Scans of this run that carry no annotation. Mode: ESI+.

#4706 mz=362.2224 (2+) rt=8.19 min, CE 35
51.7505|21,53.8342|21,54.1726|19,54.3138|22,58.3775|21,60.9553|20,67.7388|22,69.5317|28,73.0286|39,80.9482|36,89.0601|100,107.9672|35,133.0861|33,133.1741|21,137.1551|21,166.9844|23,285.3093|25,339.4386|21,369.6100|26,455.0869|21,476.0661|24,492.0786|21,596.9178|24,645.0443|23

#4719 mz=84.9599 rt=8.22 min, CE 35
50.7292|75,55.6942|81,57.1647|77,58.4056|91,63.5687|78,75.1632|100

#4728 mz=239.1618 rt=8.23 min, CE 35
57.0368|15,81.0701|24,98.9463|17,100.9190|16,101.0460|18,200.0092|18,206.1706|18,224.7675|17,239.1624|100

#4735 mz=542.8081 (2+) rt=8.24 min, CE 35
54.0431|16,55.4309|15,68.3962|15,71.4365|16,87.0444|27,89.0601|100,124.1827|17,133.0862|59,204.0287|15,217.1050|36,220.8304|15,232.1086|18,261.1322|37,305.1580|32,307.9488|17,349.1830|38,393.2105|48,436.5915|17,437.2373|50,441.5035|20,481.2652|25,534.2961|36,609.3123|16,653.3406|19,775.4333|16,857.6547|17,918.4995|20,973.0119|19

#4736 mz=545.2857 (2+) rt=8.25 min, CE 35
56.0170|2,58.5236|2,61.0199|2,63.5927|2,73.0286|3,84.3862|2,85.6426|2,87.0443|8,89.0601|32,89.6113|2,93.6174|2,101.7062|2,101.7842|2,133.0864|17,155.0703|3,173.0797|2,173.5461|5,177.1125|6,198.8786|2,236.0038|2,236.3834|2,239.1502|3,245.1713|2,396.2001|2,470.7841|3,545.2878|100,617.1852|2,864.6141|2

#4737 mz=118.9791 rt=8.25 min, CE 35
52.0326|84,69.0702|100,84.9284|95

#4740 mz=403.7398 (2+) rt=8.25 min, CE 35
53.4160|8,56.3605|8,64.1454|10,73.0472|75,75.4916|9,89.0600|35,91.0580|41,91.5695|8,116.3786|8,130.7102|9,133.0863|16,176.9056|9,211.8384|9,213.5956|9,225.0433|12,237.0803|55,238.0818|10,268.9798|15,281.0526|11,285.0107|70,286.0118|13,299.0629|20,355.0714|100,356.0715|46,408.7911|10,569.3149|8,613.3416|11,617.1758|9

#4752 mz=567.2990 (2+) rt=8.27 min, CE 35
52.1215|2,52.7204|2,54.8448|1,56.7762|1,61.5771|1,86.0668|1,87.0442|6,89.0602|24,95.0988|1,107.9239|1,108.9193|1,111.0445|3,133.0864|15,147.5771|1,172.0597|2,177.1125|5,239.1496|2,254.8322|2,259.8480|2,334.6989|1,553.6649|1,567.3010|100,621.5619|2,688.9669|2,865.3719|2,868.8583|2,1117.8429|2

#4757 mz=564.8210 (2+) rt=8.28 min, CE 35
51.8366|10,55.8541|10,64.4227|10,76.5120|10,84.2877|11,87.0444|25,89.0602|100,92.6882|10,99.5997|10,131.7666|10,133.0864|51,134.2604|11,177.1128|13,217.1052|23,232.1822|10,261.1316|28,276.7955|10,305.1591|22,349.1852|20,352.6723|12,355.5318|13,371.3828|12,393.2110|29,437.2372|35,481.2643|21,556.3096|44,556.8114|20,858.3674|11

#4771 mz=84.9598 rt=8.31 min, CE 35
56.1268|84,57.4172|96,66.4453|100,76.4366|86

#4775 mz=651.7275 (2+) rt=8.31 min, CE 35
53.0562|9,54.5298|10,56.0498|22,58.3968|9,67.8267|9,70.0652|15,87.0754|10,89.0600|10,104.0534|100,133.0323|17,140.6526|9,149.9712|14,149.9891|16,149.9988|13,150.0524|13,150.0587|72,150.3902|10,168.8240|10,220.8712|9,246.0911|12,356.4344|11,411.0457|9,524.4510|10,536.7488|9,668.5574|11,753.9660|10,1142.2271|11,1271.6857|9

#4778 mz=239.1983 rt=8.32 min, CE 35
57.0699|7,142.9209|9,186.9718|8,239.1992|100

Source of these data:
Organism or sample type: Vibrio cholerae
MS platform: Thermo Fusion Orbitrap
Material: bacterial cells
Strain: N16961 background
Method: rp pos
Run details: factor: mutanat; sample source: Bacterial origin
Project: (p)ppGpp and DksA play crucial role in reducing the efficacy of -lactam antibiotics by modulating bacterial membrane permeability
